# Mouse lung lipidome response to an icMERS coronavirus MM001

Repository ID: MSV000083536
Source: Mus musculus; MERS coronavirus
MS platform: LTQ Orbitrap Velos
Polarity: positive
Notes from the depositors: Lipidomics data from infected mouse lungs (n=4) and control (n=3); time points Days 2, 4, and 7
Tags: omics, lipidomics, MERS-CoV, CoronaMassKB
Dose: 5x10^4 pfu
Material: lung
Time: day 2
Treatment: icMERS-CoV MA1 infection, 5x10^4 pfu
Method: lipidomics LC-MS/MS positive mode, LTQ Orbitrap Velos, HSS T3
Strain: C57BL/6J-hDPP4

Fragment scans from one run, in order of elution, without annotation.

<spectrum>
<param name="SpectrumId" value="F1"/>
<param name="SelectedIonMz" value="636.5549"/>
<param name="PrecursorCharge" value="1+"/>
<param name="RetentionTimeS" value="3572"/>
<masses>313.2921 337.3737 339.3134 363.3469 601.6603 619.6054 620.2467</masses>
<heights>1204 1573 1628 830 7769 10000 519</heights>
</spectrum>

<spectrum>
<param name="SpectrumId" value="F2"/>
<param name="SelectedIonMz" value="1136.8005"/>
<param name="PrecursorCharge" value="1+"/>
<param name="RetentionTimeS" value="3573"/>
<masses>512.5789 514.5048 529.3807 538.4100 554.8104 650.7893 655.9258 813.1282 897.0179 940.9150 1078.3945 1101.0115 1105.0696 1119.1113</masses>
<heights>2059 2785 1793 2052 3301 10000 2279 2311 2659 3485 1855 5409 4751 9326</heights>
</spectrum>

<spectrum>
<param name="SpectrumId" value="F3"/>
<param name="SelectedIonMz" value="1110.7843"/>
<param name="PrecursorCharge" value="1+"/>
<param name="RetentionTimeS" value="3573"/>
<masses>462.3587 484.5642 499.4621 507.3224 528.4930 530.6698 534.4540 606.8021 624.7835 722.1256 786.8824 948.5839 1079.1107 1093.1309</masses>
<heights>2067 1833 2665 4007 2537 1881 2065 2242 3030 1809 2579 2560 2600 10000</heights>
</spectrum>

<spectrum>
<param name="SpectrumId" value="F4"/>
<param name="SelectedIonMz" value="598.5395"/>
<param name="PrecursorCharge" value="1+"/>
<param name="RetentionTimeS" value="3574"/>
<masses>313.3762 325.3737 339.4057 563.6387 579.7602 580.8084 581.6711</masses>
<heights>5073 3279 2214 7896 412 3555 10000</heights>
</spectrum>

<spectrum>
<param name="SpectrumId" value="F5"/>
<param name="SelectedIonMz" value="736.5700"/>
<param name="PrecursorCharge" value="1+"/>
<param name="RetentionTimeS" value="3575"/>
<masses>184.0949 185.0808 186.1125 439.4667 463.4592 575.6384 612.7463 701.7159 719.7520</masses>
<heights>10000 3538 1298 2081 1844 1425 1215 319 417</heights>
</spectrum>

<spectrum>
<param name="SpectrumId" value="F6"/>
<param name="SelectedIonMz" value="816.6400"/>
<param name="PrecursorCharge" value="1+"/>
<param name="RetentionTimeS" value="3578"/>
<masses>184.0237 185.0310 186.0320 798.8518</masses>
<heights>10000 2673 1165 416</heights>
</spectrum>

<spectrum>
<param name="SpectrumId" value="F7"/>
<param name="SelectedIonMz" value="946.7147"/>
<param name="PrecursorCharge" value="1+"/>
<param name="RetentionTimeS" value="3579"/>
<masses>135.1151 184.0732 185.0780 252.2684 264.2689 282.2800 326.2685 364.1685 380.3351 411.2454 490.9241 604.6058 754.0471 832.2286</masses>
<heights>700 5337 625 914 10000 1854 478 494 484 494 508 1256 497 482</heights>
</spectrum>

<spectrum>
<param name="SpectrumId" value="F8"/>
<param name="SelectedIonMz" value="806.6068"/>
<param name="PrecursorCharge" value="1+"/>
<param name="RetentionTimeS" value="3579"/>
<masses>184.0786 390.3530 390.9861 417.4127 665.7178 788.7551</masses>
<heights>690 10000 383 4084 1459 1754</heights>
</spectrum>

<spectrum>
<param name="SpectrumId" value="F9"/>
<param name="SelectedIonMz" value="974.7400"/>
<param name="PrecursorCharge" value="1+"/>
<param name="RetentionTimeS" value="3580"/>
<masses>575.5848 630.7323 631.7505 632.7190 649.7643 650.7571 956.8250 957.6818</masses>
<heights>352 531 1083 2032 353 812 10000 453</heights>
</spectrum>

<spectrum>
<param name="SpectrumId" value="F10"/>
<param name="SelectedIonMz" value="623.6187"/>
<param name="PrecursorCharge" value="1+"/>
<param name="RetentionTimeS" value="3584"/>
<masses>565.6831 567.3352 593.6281 604.8555 605.7693</masses>
<heights>10000 489 403 443 1288</heights>
</spectrum>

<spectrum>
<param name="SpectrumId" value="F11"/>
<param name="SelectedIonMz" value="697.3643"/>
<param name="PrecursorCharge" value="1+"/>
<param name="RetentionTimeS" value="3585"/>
<masses>305.3070 323.3302 340.0369 397.4066 398.4135 423.4406 566.7045 573.6459 577.6431 578.6029 599.6072 679.0500 679.8057 680.4437</masses>
<heights>1971 10000 2610 1224 628 899 473 1202 2473 1921 2269 901 2172 8521</heights>
</spectrum>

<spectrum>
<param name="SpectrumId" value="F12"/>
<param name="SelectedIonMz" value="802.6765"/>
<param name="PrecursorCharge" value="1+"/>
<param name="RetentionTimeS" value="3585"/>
<masses>184.0775 185.1196 482.5056 614.6649 640.9127 641.7952 662.7955 679.8264 680.7080 744.7439 759.8031 760.7167 785.7789 786.8239</masses>
<heights>8672 663 592 906 1400 10000 1395 450 500 1000 594 8047 2705 762</heights>
</spectrum>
